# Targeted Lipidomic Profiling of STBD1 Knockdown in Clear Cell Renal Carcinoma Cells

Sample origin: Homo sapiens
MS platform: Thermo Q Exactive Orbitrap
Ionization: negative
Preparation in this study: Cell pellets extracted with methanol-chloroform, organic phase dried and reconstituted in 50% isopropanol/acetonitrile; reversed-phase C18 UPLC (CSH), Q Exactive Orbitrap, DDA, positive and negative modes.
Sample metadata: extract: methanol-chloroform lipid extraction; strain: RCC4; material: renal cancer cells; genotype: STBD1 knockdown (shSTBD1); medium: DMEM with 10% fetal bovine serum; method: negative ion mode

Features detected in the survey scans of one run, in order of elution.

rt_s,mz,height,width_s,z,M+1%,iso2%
938,1116.9010,2.1e4,7,-,-,-
939,1413.9803,1.2e5,10,1,98,47
939,1435.9623,4.6e4,10,1,92,-
941,1439.9968,1.5e5,10,1,92,46
941,1461.9780,6.7e4,8,1,94,-
941,1529.9651,2.2e4,7,-,-,-
941,526.8550,1.6e4,11,-,-,-
943,317.8305,2.2e4,110,-,-,-
944,230.8996,1.6e4,15,-,-,-
946,1467.0202,2.9e4,13,-,-,-
946,1481.9221,1.7e4,6,-,-,-
947,1517.9647,1.1e5,10,1,88,35
947,1423.9622,9.9e4,11,1,88,-
947,1375.9634,7.9e4,10,1,82,40
947,1585.9532,5.6e4,11,1,71,-
947,504.1348,4.3e4,16,-,-,-
947,1491.9499,3.8e4,11,1,75,-
947,1559.9447,2.4e4,15,1,121,-
947,1575.9229,2.2e4,11,1,113,97
947,1398.9501,2.2e4,10,-,-,-
947,552.1205,1.7e4,54,-,-,-
947,443.3014,1.7e4,84,-,-,-
947,554.1171,1.5e4,45,-,-,-
949,219.8451,1.3e5,184,-,-,-
949,257.8191,1.0e5,13,-,-,-
949,221.8421,9.7e4,102,-,-,-
949,221.1544,8.0e4,109,-,-,-
949,492.1089,4.4e4,13,-,-,-
949,1507.9353,4.1e4,10,1,91,75
949,1653.9385,2.9e4,11,-,-,-
949,214.7828,2.9e4,31,-,-,-
949,201.1492,2.7e4,178,-,-,-
949,212.9105,2.4e4,16,-,-,-
949,223.8391,2.2e4,13,-,-,-
949,289.1294,2.2e4,108,-,-,-
949,1669.9229,2.1e4,13,1,114,69
949,225.1492,1.9e4,48,-,-,-
949,297.1709,1.6e4,40,-,-,-
949,1643.9149,1.6e4,7,1,96,-
949,314.2422,1.5e4,127,-,-,-
951,473.2828,1.2e5,50,1,35,-
951,1543.9800,1.2e5,10,1,87,-
951,805.6235,7.4e4,21,1,62,-
951,1611.9682,5.3e4,11,1,102,50
951,494.1060,5.2e4,11,-,-,-
951,315.8336,4.1e4,87,-,-,-
951,267.8480,3.2e4,55,-,-,-
951,1679.9567,3.2e4,8,1,81,-
951,795.5942,3.0e4,11,1,78,68
951,207.1386,2.7e4,199,-,-,-
951,1601.9381,2.6e4,11,1,125,-
951,213.1493,2.2e4,124,-,-,-
951,496.1032,2.2e4,15,-,-,-
951,1737.9129,1.8e4,8,1,69,-
951,232.9313,1.8e4,16,-,-,-
951,1594.9086,1.5e4,8,-,-,-
952,1533.9493,4.7e4,11,1,115,95
952,239.1287,2.5e4,78,-,-,-
952,200.9396,1.7e4,75,-,-,-
952,489.2778,1.6e4,47,-,-,-
952,1605.9494,1.6e4,20,-,-,-
952,266.1513,1.5e4,28,-,-,-
954,1480.0259,1.3e5,10,1,89,54
954,1502.0084,4.9e4,10,1,92,49
954,499.3644,1.9e4,113,-,-,-
956,1118.9178,1.8e5,8,1,69,30
956,1082.8728,1.4e5,7,1,68,52
956,1108.8884,9.3e4,5,1,109,84
956,1415.9951,6.4e4,10,1,91,35
956,1160.8903,4.3e4,7,1,65,-
956,1389.9780,2.9e4,10,1,64,-
956,1438.9812,2.0e4,7,-,-,-
956,214.1445,1.7e4,147,-,-,-
957,1442.0113,1.7e5,10,1,89,39
957,1066.8866,7.9e4,7,-,-,-
957,1463.9940,6.1e4,10,1,103,54
957,1531.9777,2.0e4,8,1,88,-
957,1490.0108,1.6e4,7,-,-,-
959,1468.0275,3.6e4,10,1,91,-
959,309.2075,1.6e4,362,-,-,-
959,696.7834,1.5e4,18,-,-,-
960,706.8123,2.2e4,8,-,-,-
960,375.8781,1.6e4,44,-,-,-
960,209.0816,1.5e4,163,-,-,-
962,205.0504,1.9e4,23,-,-,-
964,1425.9786,1.8e5,10,1,78,-
964,1451.9934,1.6e5,11,1,81,-
964,1377.9789,6.4e4,14,1,83,40
964,1493.9654,5.0e4,10,1,93,43
964,1536.9695,4.7e4,11,1,49,43
964,1561.9583,2.7e4,23,1,95,63
964,1510.9533,2.4e4,13,-,-,-
964,1587.9673,2.3e4,14,1,74,-
964,212.7854,2.0e4,32,-,-,-
964,354.9140,1.8e4,23,-,-,-
964,1630.9487,1.8e4,10,-,-,-
964,1565.9618,1.6e4,233,-,-,-
964,1553.9277,1.5e4,10,-,-,-
964,503.1406,1.5e4,28,-,-,-
964,380.2719,1.5e4,178,-,-,-
965,236.1052,9.4e4,299,-,-,-
965,1545.9968,7.3e4,10,1,83,35
965,1094.9171,6.1e4,6,-,-,-
965,1519.9790,4.0e4,13,1,117,-
965,265.8510,3.5e4,147,-,-,-
965,1613.9822,3.4e4,11,1,90,-
965,216.7802,2.8e4,47,-,-,-
965,1483.9353,2.4e4,16,1,83,-
965,228.1603,2.3e4,131,-,-,-
965,471.3328,2.0e4,71,-,-,-
965,257.2123,1.9e4,202,-,-,-
967,702.5164,1.9e4,99,-,-,-
967,270.2157,1.7e4,286,-,-,-
967,1681.9673,1.6e4,25,1,126,-
969,1483.0458,3.5e4,11,-,-,-
969,485.3484,2.0e4,30,-,-,-
969,227.1650,1.7e4,216,-,-,-
969,1505.0278,1.5e4,10,1,74,-
970,675.4973,6.1e4,176,-,-,-
970,648.8542,2.2e4,21,-,-,-
970,604.8721,1.8e4,18,-,-,-
970,345.1919,1.7e4,115,-,-,-
972,1418.0110,4.5e4,8,1,78,41
972,255.2330,3.2e4,438,-,-,-
972,1470.0420,2.8e4,13,1,75,-
972,257.9390,2.4e4,128,-,-,-
974,1445.0290,3.5e4,11,1,48,-
974,1465.9867,1.6e4,14,-,-,-
975,285.1707,1.5e4,21,-,-,-
977,1120.9331,1.4e5,6,1,67,29
977,1094.9171,1.4e5,10,1,75,-
977,310.9312,6.4e4,10,-,-,-
977,1110.9028,3.9e4,8,1,79,69
977,239.9027,3.1e4,48,-,-,-
977,340.2365,1.8e4,298,-,-,-
977,303.1452,1.7e4,131,-,-,-
978,743.4846,1.7e4,116,-,-,-
980,1432.0265,2.0e5,10,1,81,45
980,1459.0457,1.2e5,10,-,-,-
980,1484.0554,2.4e4,14,1,75,-
980,1521.9967,2.1e4,10,1,113,-
981,1106.8515,4.2e4,6,1,70,-
981,1407.0138,3.1e4,11,1,47,-
981,1548.0079,1.8e4,8,-,-,-
983,493.2421,1.8e4,10,-,-,-
985,782.8315,2.9e4,17,-,-,-
985,1123.9456,2.5e4,16,-,-,-
985,511.8847,1.6e4,13,-,-,-
986,626.7990,2.3e4,43,-,-,-
986,640.8398,1.8e4,24,-,-,-
986,696.7834,1.7e4,13,-,-,-
986,313.8806,1.5e4,60,-,-,-
988,1132.8683,5.7e4,8,1,69,-
988,401.9255,3.3e4,71,-,-,-
988,572.8528,2.8e4,16,-,-,-
988,521.9135,1.9e4,19,-,-,-
988,526.8552,1.8e4,53,-,-,-
988,1446.0431,1.8e4,6,-,-,-
988,497.8474,1.6e4,24,-,-,-
988,458.8680,1.5e4,17,-,-,-
989,510.8815,1.3e5,17,-,-,-
989,656.8856,6.8e4,14,-,-,-
989,568.8403,6.4e4,16,-,-,-
989,570.8373,3.9e4,16,-,-,-
989,704.8151,3.5e4,16,-,-,-
989,469.9132,3.5e4,16,-,-,-
989,424.8336,2.8e4,29,-,-,-
989,956.8653,2.7e4,5,-,-,-
989,706.8121,2.4e4,26,-,-,-
989,550.7799,1.9e4,13,-,-,-
989,774.7997,1.5e4,11,-,-,-
989,552.1206,1.5e4,16,-,-,-
991,578.8692,9.8e4,17,1,15,34
991,512.8784,4.5e4,17,-,-,-
991,636.8278,4.1e4,16,-,-,-
991,714.8440,4.1e4,14,-,-,-
991,492.8212,3.6e4,16,-,-,-
991,490.8241,3.3e4,17,-,-,-
991,638.8248,3.3e4,14,-,-,-
991,724.8731,3.1e4,16,-,-,-
991,648.8537,2.3e4,14,-,-,-
991,772.8023,2.2e4,13,-,-,-
991,694.7863,2.1e4,13,-,-,-
991,605.8884,1.8e4,35,-,-,-
993,1134.8825,5.5e4,13,1,80,-
993,323.9093,2.6e4,38,-,-,-
993,482.7923,1.9e4,25,-,-,-
993,300.9023,1.9e4,72,-,-,-
993,226.9622,1.8e4,27,-,-,-
994,1108.8671,8.8e4,8,1,87,32
994,1460.0576,7.0e4,11,1,75,33
996,361.1634,9.2e4,10,-,-,-
996,344.1356,3.0e4,142,-,-,-
996,215.1650,2.4e4,145,-,-,-
996,220.1465,2.3e4,129,-,-,-
996,275.8797,1.7e4,197,-,-,-
996,317.9657,1.6e4,35,-,-,-
996,385.9530,1.5e4,56,-,-,-
997,373.2234,2.0e4,380,-,-,-
997,400.9094,1.7e4,90,-,-,-
997,402.8851,1.6e4,56,-,-,-
999,257.1394,1.6e4,333,-,-,-
1000,500.8530,8.0e4,9,-,-,-
1000,288.8587,4.1e4,11,-,-,-
1000,391.8969,2.4e4,9,-,-,-
1000,449.8557,1.9e4,25,-,-,-
1000,276.8329,1.7e4,27,-,-,-
1000,313.2022,1.6e4,37,-,-,-
1002,578.8692,9.3e4,9,-,-,-
1002,432.8655,6.9e4,11,-,-,-
1002,568.8403,5.9e4,9,-,-,-
1002,646.8565,5.8e4,9,-,-,-
1002,656.8855,5.2e4,9,-,-,-
1002,434.8625,5.0e4,11,-,-,-
1002,502.8499,4.9e4,11,-,-,-
1002,636.8279,4.2e4,8,-,-,-
1002,570.8374,4.1e4,9,-,-,-
1002,490.8242,3.6e4,13,-,-,-
1002,580.8661,3.5e4,9,-,-,-
1002,714.8438,3.4e4,6,-,-,-
1002,560.8086,3.1e4,8,-,-,-
1002,558.8115,2.9e4,9,-,-,-
1002,492.8214,2.9e4,8,-,-,-
1002,628.7963,2.5e4,8,-,-,-
1002,537.9010,2.4e4,8,-,-,-
1002,480.7951,1.7e4,29,-,-,-
1002,595.8593,1.5e4,37,-,-,-
1004,364.8778,6.5e4,38,-,-,-
1004,1160.8994,5.6e4,6,1,71,-
1004,286.8617,4.8e4,30,-,-,-
1004,877.6632,3.9e4,14,1,48,32
1004,459.8847,3.0e4,8,-,-,-
1004,248.9836,2.3e4,111,-,-,-
1004,604.8717,1.5e4,11,-,-,-
1004,325.8625,1.5e4,58,-,-,-
1005,676.5007,3.4e4,137,-,-,-
1005,205.9879,2.1e4,143,-,-,-
1005,339.2003,1.9e4,74,-,-,-
1005,269.1760,1.8e4,375,-,-,-
1005,370.8865,1.7e4,53,-,-,-
1005,227.8941,1.7e4,21,-,-,-
1007,378.9186,1.1e5,37,-,-,-
1007,229.8740,4.5e4,159,-,-,-
1007,701.5129,4.0e4,178,-,-,-
1007,295.2281,2.9e4,290,-,-,-
1007,958.8803,2.9e4,5,1,75,-
1007,211.0972,2.3e4,265,-,-,-
1007,231.8709,1.9e4,126,-,-,-
1007,332.9222,1.9e4,31,-,-,-
1009,1136.8985,7.9e4,8,1,95,34
1009,221.0245,5.4e4,21,-,-,-
1009,377.2729,4.5e4,16,-,-,-
1009,210.9493,2.3e4,13,-,-,-
1009,229.1079,1.9e4,40,-,-,-
1009,396.8911,1.7e4,24,-,-,-
1009,306.9376,1.7e4,61,-,-,-
1009,283.2281,1.6e4,326,-,-,-
1010,1086.8833,1.1e5,8,1,71,31
1010,339.2331,5.8e4,304,-,-,-
1010,338.1977,4.9e4,19,-,-,-
1010,1112.8987,2.9e4,8,1,90,-
1010,230.0488,2.1e4,16,-,-,-
1012,294.1793,1.0e5,279,-,-,-
1012,362.1669,2.0e4,40,-,-,-
1015,504.8650,3.0e4,53,-,-,-
1015,650.8683,1.8e4,43,-,-,-
1017,309.1714,1.7e4,129,-,-,-
1018,378.1537,3.0e4,34,-,-,-
1020,716.8418,1.7e4,66,-,-,-
1020,540.7510,1.5e4,10,-,-,-
1020,663.8471,1.5e4,11,-,-,-
1022,648.8540,2.4e4,13,-,-,-
1023,919.7106,4.1e4,19,1,89,51
1025,1114.9148,4.8e4,6,1,75,-
1025,267.1967,2.2e4,115,-,-,-
1025,575.8637,1.6e4,64,-,-,-
1026,381.2802,5.4e4,151,1,29,-
1026,491.3597,2.4e4,185,-,-,-
1028,238.9315,1.2e5,260,-,-,-
1028,367.2644,7.2e4,293,1,29,-
1030,536.8844,2.2e4,50,-,-,-
1030,589.9013,1.5e4,82,-,-,-
1031,582.8815,2.8e4,25,-,-,-
1031,792.8605,1.7e4,40,-,-,-
1033,572.8530,1.8e4,37,-,-,-
1035,656.8857,6.1e4,40,-,-,-
1035,724.8729,3.4e4,47,-,-,-
1035,473.3062,3.2e4,115,1,49,-
1035,443.8977,1.5e4,98,-,-,-
1036,325.2175,1.7e5,304,1,28,-
1036,294.9504,3.9e4,63,-,-,-
1036,782.8317,2.6e4,50,-,-,-
1039,487.3222,2.0e4,88,-,-,-
1041,562.1495,1.8e4,27,-,-,-
1041,830.7621,1.6e4,16,-,-,-
1041,584.8142,1.6e4,80,-,-,-
1041,774.8000,1.5e4,69,-,-,-
1044,840.7899,1.7e4,55,-,-,-
1046,714.8440,4.5e4,42,-,-,-
1046,772.8025,2.3e4,56,-,-,-
1047,237.1084,1.7e4,209,-,-,-
1047,431.2596,1.6e4,145,-,-,-
1049,328.1688,1.6e4,198,-,-,-
1052,554.1174,2.1e4,40,-,-,-
1055,283.1705,5.8e4,283,1,27,-
1055,269.1551,5.4e4,263,-,-,-
1055,220.8771,1.7e4,51,-,-,-
1057,379.2688,4.8e4,270,-,-,-
1063,552.1208,2.2e4,70,-,-,-
1071,259.8162,3.5e4,123,-,-,-
1087,255.8222,9.1e4,128,-,-,-
1089,354.8492,4.1e4,212,-,-,-
1089,207.0660,1.5e4,142,-,-,-
1090,674.7287,1.5e4,36,-,-,-
1095,421.2270,5.2e4,118,-,-,-
1095,255.1239,1.8e4,308,-,-,-
1095,279.1636,1.6e4,169,-,-,-
1103,218.8737,2.1e4,161,-,-,-
1105,474.7607,2.0e4,124,-,-,-
1105,266.1515,1.8e4,160,-,-,-
1110,344.8856,4.1e4,135,-,-,-
1110,484.7896,2.4e4,188,-,-,-
1111,216.9338,2.5e4,145,-,-,-
1111,305.8490,2.0e4,132,-,-,-
1113,346.8823,4.9e4,129,-,-,-
1113,270.7982,4.0e4,106,-,-,-
1113,464.7317,1.5e4,158,-,-,-
1114,241.7577,2.0e4,51,-,-,-
1116,492.1093,1.7e5,164,-,-,-
1116,265.1481,1.1e5,241,-,-,-
1116,414.8049,3.3e4,110,-,-,-
1116,470.7666,2.4e4,151,-,-,-
1117,490.1121,5.5e4,148,-,-,-
1117,266.8042,3.7e4,110,-,-,-
1117,472.7636,3.5e4,159,-,-,-
1117,201.8017,3.2e4,70,-,-,-
1117,315.8777,2.1e4,161,-,-,-
1117,344.8204,2.1e4,103,-,-,-
1117,212.8492,2.1e4,76,-,-,-
1119,280.8269,2.7e4,159,-,-,-
1119,290.8559,2.5e4,182,-,-,-
1119,328.7569,1.6e4,83,-,-,-
1121,268.8011,6.3e4,135,-,-,-
1121,293.8232,2.1e4,76,-,-,-
1121,325.1846,1.6e4,148,-,-,-
1121,210.8420,1.6e4,100,-,-,-
1122,276.8328,3.9e4,175,-,-,-
1122,346.8174,2.7e4,135,-,-,-
1122,530.7222,2.2e4,145,-,-,-
1124,295.8201,3.2e4,108,-,-,-
1124,243.7551,1.7e4,116,-,-,-
1124,348.8144,1.5e4,86,-,-,-
1125,462.7350,2.2e4,105,-,-,-
1127,494.1062,1.4e5,169,-,-,-
1127,288.8588,7.0e4,211,-,-,-
1127,496.1030,5.3e4,158,1,31,-
1127,299.2594,3.4e4,324,-,-,-
1127,540.7512,3.0e4,182,-,-,-
1127,404.7762,1.9e4,92,-,-,-
1127,326.7598,1.9e4,90,-,-,-
1129,323.1068,1.7e4,123,-,-,-
1129,532.7193,1.7e4,161,-,-,-
1129,519.1462,1.6e4,140,-,-,-
1130,297.8694,5.2e4,157,-,-,-
1130,1465.9686,1.8e4,29,-,-,-
1130,348.8793,1.7e4,110,-,-,-
1132,493.1121,4.4e4,162,-,-,-
1133,278.8299,5.1e4,182,-,-,-
1135,495.1090,3.9e4,151,-,-,-
1135,301.8634,2.7e4,94,-,-,-
1135,212.9106,2.2e4,114,-,-,-
1138,522.1372,2.2e4,108,-,-,-
1138,303.8520,2.0e4,148,-,-,-
1138,220.8709,2.0e4,161,-,-,-
1138,255.9219,1.6e4,211,-,-,-
1140,351.1348,2.4e4,208,-,-,-
1140,600.7070,1.8e4,140,-,-,-
1143,538.7540,1.9e4,167,-,-,-
1143,588.6810,1.6e4,129,-,-,-
1148,416.8020,2.0e4,162,-,-,-
1149,439.8268,1.8e4,151,-,-,-
1149,297.2074,1.6e4,124,-,-,-
1152,248.9783,4.1e4,11,-,-,-
1154,373.8363,1.5e4,137,-,-,-
1155,518.1430,5.6e4,134,-,-,-
1157,255.1601,2.1e4,349,-,-,-
1160,520.1399,5.6e4,141,-,-,-
1160,412.8081,2.6e4,193,-,-,-
1160,643.8503,1.5e4,22,-,-,-
1165,441.8240,1.7e4,137,-,-,-
1167,420.8969,2.4e4,83,-,-,-
1171,482.7924,4.7e4,183,-,-,-
1171,666.6972,2.0e4,119,-,-,-
1173,506.1314,1.8e4,105,-,-,-
1175,221.8885,8.4e4,119,-,-,-
1175,356.8462,4.0e4,211,-,-,-
1175,509.8112,2.1e4,107,-,-,-
1175,521.1432,1.8e4,116,-,-,-
1175,371.8394,1.5e4,134,-,-,-
1176,756.7398,1.5e4,29,-,-,-
